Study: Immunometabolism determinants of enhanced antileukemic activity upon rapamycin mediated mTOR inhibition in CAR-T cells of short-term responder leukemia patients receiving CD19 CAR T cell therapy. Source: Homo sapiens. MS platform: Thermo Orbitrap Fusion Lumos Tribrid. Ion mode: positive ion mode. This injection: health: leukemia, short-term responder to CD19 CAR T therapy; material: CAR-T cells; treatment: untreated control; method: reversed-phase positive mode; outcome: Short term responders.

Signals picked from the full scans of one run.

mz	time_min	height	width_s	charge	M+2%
493.351	15.02	5.2e5	14	-	-
367.284	15.02	4.1e5	4	-	-
221.117	15.03	7.1e5	15	-	-
421.331	15.03	6.1e5	7	-	-
271.190	15.03	4.4e5	11	-	-
185.117	15.03	4.1e5	8	-	-
397.331	15.04	1.6e6	11	-	-
419.314	15.04	1.0e6	13	-	-
429.319	15.04	9.7e5	4	-	-
472.363	15.04	6.1e5	53	-	-
498.416	15.04	6.0e5	7	-	-
217.105	15.04	5.4e5	6	-	-
283.175	15.04	5.1e5	5	-	-
406.280	15.04	5.1e5	9	-	-
429.210	15.04	4.5e5	8	-	-
440.374	15.04	3.8e5	6	-	-
506.332	15.04	3.8e5	6	-	-
279.093	15.04	3.6e5	4	-	-
408.369	15.04	3.5e5	5	-	-
414.358	15.05	9.5e5	13	-	-
346.186	15.05	7.2e5	34	-	-
363.311	15.05	6.8e5	5	-	-
471.220	15.05	6.4e5	156	-	-
413.179	15.05	6.2e5	11	-	-
239.149	15.05	6.1e5	8	-	-
353.305	15.05	5.7e5	9	-	-
277.180	15.05	4.9e5	6	-	-
295.116	15.05	4.8e5	6	-	-
483.295	15.05	4.7e5	4	-	-
267.121	15.05	4.5e5	4	-	-
484.400	15.05	4.4e5	4	-	-
286.201	15.05	4.2e5	6	-	-
489.231	15.05	4.2e5	6	-	-
499.290	15.05	4.0e5	2	-	-
351.289	15.05	3.7e5	4	-	-
145.101	15.05	3.6e5	3	-	-
122.100	15.06	1.6e6	11	-	-
650.406	15.06	5.7e5	17	-	-
530.348	15.07	1.5e6	4	-	-
654.332	15.07	1.5e6	3	1	-
336.311	15.07	9.6e5	6	-	-
386.254	15.07	5.5e5	14	-	-
671.360	15.07	5.0e5	2	-	-
508.276	15.07	4.7e5	6	-	-
496.311	15.07	4.5e5	5	-	-
427.269	15.07	4.3e5	6	-	-
293.212	15.07	4.3e5	10	-	-
530.405	15.07	3.8e5	5	-	-
565.567	15.08	9.8e5	26	-	-
442.389	15.08	7.2e5	12	-	-
323.295	15.08	6.4e5	6	-	-
361.310	15.08	5.8e5	5	-	-
353.269	15.08	5.1e5	12	-	-
828.605	15.08	4.3e5	6	-	-
258.170	15.09	5.4e5	37	-	-
515.283	15.09	5.3e5	10	-	-
155.070	15.09	4.8e5	80	-	-
477.356	15.09	4.7e5	6	-	-
477.230	15.09	4.7e5	5	-	-
207.018	15.09	4.6e5	8	-	-
511.252	15.09	4.6e5	7	-	-
358.259	15.09	3.4e5	4	-	-
428.337	15.10	9.1e5	14	-	-
409.332	15.10	8.7e5	24	-	-
337.203	15.10	7.3e5	22	-	-
330.161	15.10	6.6e5	13	-	-
413.216	15.10	5.9e5	69	-	-
242.248	15.10	5.2e5	5	-	-
470.259	15.10	5.0e5	20	-	-
372.238	15.10	4.0e5	3	-	-
427.194	15.10	3.9e5	10	-	-
211.097	15.10	3.8e5	4	-	-
249.149	15.11	8.3e5	29	-	-
514.410	15.11	7.1e5	36	-	-
243.123	15.11	5.8e5	54	-	-
299.186	15.11	5.3e5	30	-	-
407.352	15.11	5.3e5	5	-	-
363.219	15.11	4.9e5	9	-	-
153.127	15.11	4.8e5	4	-	-
115.964	15.11	4.5e5	4	-	-
568.333	15.11	4.4e5	5	-	-
251.047	15.12	9.0e5	4	-	-
263.164	15.12	5.8e5	9	-	-
529.262	15.12	5.0e5	6	-	-
349.201	15.12	4.9e5	6	-	-
803.599	15.13	1.6e6	52	-	-
649.402	15.13	1.2e6	12	-	-
397.222	15.13	7.2e5	53	-	-
365.305	15.13	6.3e5	14	-	-
400.342	15.13	5.3e5	8	-	-
474.270	15.13	5.1e5	6	-	-
207.102	15.13	4.5e5	5	-	-
430.244	15.13	4.4e5	8	-	-
440.374	15.14	7.6e5	14	-	-
454.389	15.14	5.6e5	9	-	-
287.149	15.14	5.2e5	18	-	-
500.395	15.14	4.3e5	5	-	-
468.406	15.14	3.8e5	2	-	-
387.237	15.14	3.6e5	6	-	-
336.326	15.15	1.2e6	5	-	-
333.315	15.15	7.7e5	8	-	-
550.322	15.15	5.8e5	15	-	-
421.331	15.15	5.7e5	6	-	-
481.241	15.15	5.5e5	11	-	-
351.326	15.16	1.3e6	5	-	-
423.347	15.16	1.0e6	7	-	-
309.279	15.16	8.2e5	25	-	-
328.212	15.16	6.1e5	11	-	-
405.336	15.16	6.0e5	8	-	-
474.306	15.16	5.6e5	39	-	-
197.154	15.16	5.1e5	7	-	-
391.320	15.16	4.9e5	9	-	-
451.271	15.16	3.7e5	12	-	-
513.267	15.17	7.8e5	36	-	-
541.300	15.17	6.6e5	6	-	-
469.241	15.17	6.1e5	11	-	-
319.195	15.17	5.4e5	11	-	-
573.289	15.17	4.6e5	6	-	-
283.263	15.17	3.7e5	4	-	-
783.573	15.18	9.1e5	63	-	-
363.311	15.18	7.3e5	4	-	-
281.248	15.18	5.7e5	18	-	-
528.426	15.18	5.4e5	16	-	-
437.255	15.18	4.3e5	10	-	-
225.043	15.19	8.3e5	3	-	-
332.243	15.19	5.1e5	14	-	-
291.196	15.19	4.9e5	3	-	-
224.063	15.20	1.6e6	3	-	-
167.055	15.20	1.4e6	5	-	-
336.311	15.20	1.1e6	4	-	-
485.113	15.20	1.1e6	4	-	-
225.061	15.20	1.1e6	4	-	-
407.314	15.20	6.1e5	5	-	-
122.101	15.21	1.1e6	5	-	-
319.284	15.21	9.8e5	5	-	-
508.189	15.21	5.9e5	4	-	-
437.215	15.21	5.5e5	9	-	-
327.217	15.21	5.1e5	9	-	-
138.099	15.21	3.7e5	4	-	-
158.154	15.22	6.0e5	14	-	-
178.123	15.22	5.9e5	11	-	-
355.284	15.22	4.4e5	5	-	-
530.441	15.22	4.4e5	3	-	-
115.964	15.22	4.2e5	4	-	-
402.358	15.23	1.0e6	8	-	-
667.177	15.24	1.0e6	7	-	-
790.589	15.24	7.7e5	6	-	-
651.145	15.24	7.2e5	7	-	-
137.132	15.24	6.1e5	103	-	-
225.149	15.24	5.3e5	6	-	-
283.190	15.24	5.2e5	42	-	-
267.122	15.24	4.9e5	7	-	-
194.154	15.24	4.3e5	4	-	-
668.177	15.25	9.6e5	7	-	-
412.379	15.25	7.0e5	10	-	-
530.405	15.25	5.4e5	5	-	-
461.361	15.25	4.7e5	9	-	-
366.212	15.25	4.6e5	4	-	-
708.171	15.25	4.3e5	3	-	-
467.301	15.25	4.1e5	3	-	-
402.321	15.26	8.3e5	19	-	-
549.416	15.26	6.6e5	10	-	-
423.237	15.26	6.2e5	39	-	-
217.105	15.26	4.9e5	5	-	-
165.127	15.26	4.8e5	17	-	-
384.347	15.27	2.1e6	7	-	-
352.321	15.27	1.5e6	5	-	-
531.275	15.27	9.9e5	6	-	-
367.321	15.27	9.8e5	11	-	-
652.146	15.27	5.8e5	7	-	-
548.304	15.27	5.4e5	3	-	-
486.415	15.27	5.2e5	5	-	-
354.285	15.28	6.5e5	4	-	-
311.222	15.28	5.9e5	22	-	-
467.373	15.28	5.5e5	7	-	-
335.294	15.28	5.4e5	3	-	-
520.312	15.28	5.4e5	12	-	-
780.557	15.28	5.4e5	7	-	-
413.216	15.28	4.8e5	7	-	-
669.175	15.28	4.3e5	5	-	-
423.199	15.28	4.0e5	6	-	-
746.562	15.29	1.9e6	7	1	-
551.327	15.29	9.8e5	19	-	-
349.310	15.29	9.0e5	13	-	-
153.055	15.29	5.5e5	31	-	-
145.101	15.29	4.7e5	5	-	-
685.435	15.30	1.7e6	20	1	-
674.462	15.30	1.3e6	3	-	-
391.320	15.30	5.2e5	7	-	-
784.543	15.30	1.4e6	17	-	-
363.326	15.30	6.1e5	28	-	-
399.238	15.30	5.6e5	7	-	-
484.399	15.30	5.4e5	7	-	-
327.217	15.30	5.0e5	6	-	-
307.263	15.30	5.0e5	4	-	-
393.336	15.31	9.1e5	6	-	-
433.330	15.31	7.5e5	6	-	-
464.249	15.31	6.3e5	22	-	-
319.194	15.31	5.5e5	6	-	-
428.337	15.31	5.2e5	6	-	-
512.432	15.31	5.2e5	10	-	-
339.141	15.31	4.8e5	6	-	-
710.518	15.33	2.0e6	18	-	-
411.347	15.33	1.4e6	7	-	-
456.405	15.33	9.7e5	13	-	-
279.195	15.33	4.8e5	10	-	-
391.250	15.33	4.7e5	5	-	-
443.263	15.33	4.7e5	7	-	-
659.287	15.34	2.0e6	4	1	-
581.243	15.34	1.2e6	3	-	-
242.248	15.34	9.6e5	6	-	-
191.107	15.34	8.2e5	40	-	-
365.194	15.34	8.0e5	9	-	-
375.326	15.34	7.9e5	6	-	-
221.154	15.34	6.9e5	66	-	-
395.205	15.34	6.9e5	66	-	-
564.430	15.34	5.5e5	9	-	-
293.211	15.34	4.6e5	3	-	-
342.228	15.34	4.5e5	6	-	-
283.175	15.35	7.7e5	7	-	-
395.315	15.35	5.0e5	5	-	-
467.263	15.36	7.3e5	6	-	-
435.347	15.36	6.7e5	41	-	-
430.244	15.36	6.2e5	8	-	-
485.273	15.36	5.8e5	20	-	-
541.299	15.36	5.7e5	7	-	-
461.236	15.36	5.6e5	11	-	-
556.458	15.36	5.5e5	9	-	-
122.100	15.37	1.1e6	11	-	-
466.410	15.37	9.2e5	6	-	-
421.353	15.37	8.8e5	4	-	-
456.369	15.37	6.6e5	34	-	-
409.368	15.37	6.0e5	6	-	-
487.361	15.37	5.9e5	4	-	-
814.686	15.37	5.5e5	8	-	-
756.554	15.37	5.3e5	11	-	-
347.225	15.37	5.2e5	5	-	-
401.179	15.37	4.5e5	4	-	-
239.149	15.38	1.4e6	8	-	-
422.384	15.38	1.0e6	7	-	-
510.436	15.38	7.4e5	4	-	-
776.232	15.38	6.7e5	12	-	-
486.379	15.38	5.9e5	5	-	-
458.275	15.38	5.3e5	6	-	-
379.321	15.39	2.1e6	12	1	-
782.569	15.39	1.8e6	68	-	-
149.617	15.39	1.2e6	8	-	-
178.287	15.39	1.1e6	8	-	-
399.308	15.39	8.0e5	5	-	-
115.964	15.39	6.1e5	16	-	-
469.241	15.39	5.7e5	5	-	-
243.123	15.39	5.5e5	6	-	-
138.995	15.39	5.3e5	7	-	-
437.215	15.39	5.2e5	5	-	-
350.326	15.40	1.8e6	7	-	-
427.303	15.40	1.8e6	4	-	-
377.326	15.40	1.6e6	7	-	-
443.335	15.40	1.0e6	6	-	-
378.358	15.40	6.5e5	5	-	-
286.201	15.40	5.8e5	6	-	-
171.149	15.40	5.7e5	33	-	-
221.117	15.40	5.7e5	9	-	-
532.312	15.40	4.2e5	6	-	-
387.311	15.41	2.1e6	5	-	-
666.464	15.41	1.1e6	26	-	-
297.083	15.41	9.8e5	7	-	-
113.017	15.41	9.4e5	51	-	-
736.542	15.41	6.7e5	9	-	-
461.361	15.41	4.7e5	4	-	-
630.174	15.42	2.2e6	10	-	-
151.112	15.42	1.2e6	119	-	-
111.522	15.42	1.2e6	28	-	-
552.336	15.42	7.2e5	33	-	-
235.169	15.42	7.2e5	18	-	-
337.203	15.42	6.8e5	20	-	-
357.067	15.42	5.8e5	7	-	-
367.248	15.42	5.8e5	4	-	-
363.220	15.42	5.8e5	9	-	-
151.148	15.42	5.6e5	33	-	-
488.322	15.42	4.8e5	5	-	-
110.020	15.43	2.1e6	91	-	-
595.137	15.43	1.3e6	6	1	-
248.059	15.43	7.9e5	8	-	-
223.169	15.43	7.5e5	40	-	-
471.220	15.43	6.0e5	17	-	-
141.959	15.44	2.0e6	88	-	-
194.118	15.44	7.2e5	14	-	-
474.270	15.44	5.9e5	19	-	-
143.959	15.44	5.7e5	14	-	-
524.307	15.44	5.2e5	5	-	-
265.180	15.44	5.1e5	7	-	-
472.399	15.45	1.1e6	9	-	-
386.254	15.45	8.1e5	61	-	-
356.070	15.45	8.0e5	14	-	-
166.086	15.45	5.7e5	5	-	-
478.265	15.45	5.3e5	13	-	-
177.091	15.45	4.0e5	5	-	-
133.101	15.46	1.1e6	123	-	-
328.212	15.46	8.3e5	55	-	-
339.217	15.46	6.5e5	20	-	-
586.467	15.46	5.8e5	9	-	-
155.070	15.46	5.2e5	4	-	-
315.253	15.47	1.3e6	4	-	-
430.244	15.47	7.3e5	8	-	-
454.389	15.47	7.3e5	13	-	-
215.128	15.47	7.2e5	74	-	-
518.332	15.47	6.5e5	6	-	-
402.285	15.47	6.1e5	4	-	-
376.270	15.47	6.0e5	18	-	-
287.149	15.47	5.4e5	3	-	-
137.060	15.47	5.3e5	6	-	-
118.086	15.47	4.9e5	5	-	-
668.619	15.47	4.8e5	3	-	-
237.149	15.48	1.5e6	115	-	-
135.117	15.48	1.2e6	143	-	-
506.296	15.48	9.0e5	74	-	-
399.238	15.48	7.3e5	47	-	-
514.410	15.48	7.1e5	13	-	-
248.170	15.48	4.7e5	9	-	-
122.099	15.49	2.2e6	9	-	-
115.075	15.49	1.8e6	133	-	-
155.107	15.49	1.8e6	138	-	-
122.101	15.49	1.4e6	19	-	-
163.112	15.49	1.1e6	103	-	-
149.096	15.49	9.8e5	134	-	-
175.112	15.49	8.7e5	106	-	-
329.196	15.49	8.7e5	51	-	-
407.352	15.49	7.9e5	22	-	-
437.363	15.49	7.9e5	13	-	-
354.285	15.49	7.2e5	17	-	-
540.499	15.49	7.2e5	12	-	-
279.159	15.49	6.8e5	42	-	-
295.116	15.49	6.1e5	5	-	-
372.202	15.49	6.0e5	6	-	-
365.305	15.49	5.4e5	2	-	-
492.317	15.49	4.5e5	8	-	-
154.086	15.49	4.4e5	7	-	-
141.983	15.50	2.1e6	105	-	-
186.981	15.50	2.0e6	50	-	-
632.173	15.50	8.4e5	8	-	-
398.363	15.51	2.1e6	7	-	-
363.326	15.51	2.1e6	7	-	-
631.175	15.51	1.1e6	3	-	-
403.319	15.51	8.0e5	4	-	-
496.312	15.51	6.5e5	10	-	-
367.248	15.51	5.1e5	4	-	-
728.405	15.52	2.0e6	4	-	-
1073.307	15.52	1.5e6	36	-	-
122.092	15.52	1.1e6	15	-	-
364.329	15.52	8.6e5	3	-	-
468.280	15.52	6.7e5	19	-	-
1147.327	15.52	6.3e5	9	-	-
225.149	15.52	6.1e5	24	-	-
529.263	15.52	5.8e5	6	-	-
358.259	15.52	5.0e5	8	-	-
147.984	15.53	1.3e6	29	-	-
101.060	15.53	7.2e5	93	-	-
283.190	15.53	6.7e5	6	-	-
138.995	15.53	6.0e5	7	-	-
100.014	15.53	5.5e5	12	-	-
258.170	15.56	8.6e5	102	-	-
302.160	15.56	6.9e5	9	-	-
930.604	15.56	5.6e5	6	-	-
343.211	15.56	5.4e5	22	-	-
541.299	15.56	5.1e5	6	-	-
153.091	15.57	2.1e6	144	-	-
460.291	15.57	1.4e6	78	-	-
171.102	15.57	1.3e6	146	-	-
124.084	15.57	1.3e6	143	-	-
879.283	15.57	1.1e6	15	1	-
815.214	15.57	7.8e5	8	-	-
194.154	15.57	6.3e5	17	-	-
388.255	15.57	4.5e5	7	-	-
512.432	15.58	6.9e5	19	-	-
192.102	15.58	5.6e5	27	-	-
804.602	15.58	5.0e5	4	-	-
409.201	15.59	1.4e6	5	-	-
878.282	15.59	1.2e6	13	-	-
149.604	15.59	1.1e6	4	-	-
1075.303	15.59	9.5e5	45	-	-
289.165	15.59	7.4e5	19	-	-
286.201	15.59	6.0e5	11	-	-
477.394	15.59	5.4e5	9	-	-
342.300	15.59	5.3e5	9	-	-
530.441	15.59	5.1e5	7	-	-
103.955	15.60	2.2e6	12	-	-
377.229	15.60	2.0e6	4	-	-
213.148	15.60	8.1e5	31	-	-
405.266	15.60	7.7e5	16	-	-
374.290	15.60	5.4e5	10	-	-
200.237	15.60	4.4e5	7	-	-
400.269	15.61	5.7e5	9	-	-
495.405	15.61	5.2e5	8	-	-
716.552	15.62	1.6e6	6	-	-
492.316	15.62	6.4e5	3	-	-
406.244	15.63	1.9e6	62	-	-
450.270	15.63	1.9e6	63	-	-
304.176	15.63	1.9e6	103	-	-
394.244	15.63	1.8e6	62	-	-
141.091	15.63	1.8e6	116	-	-
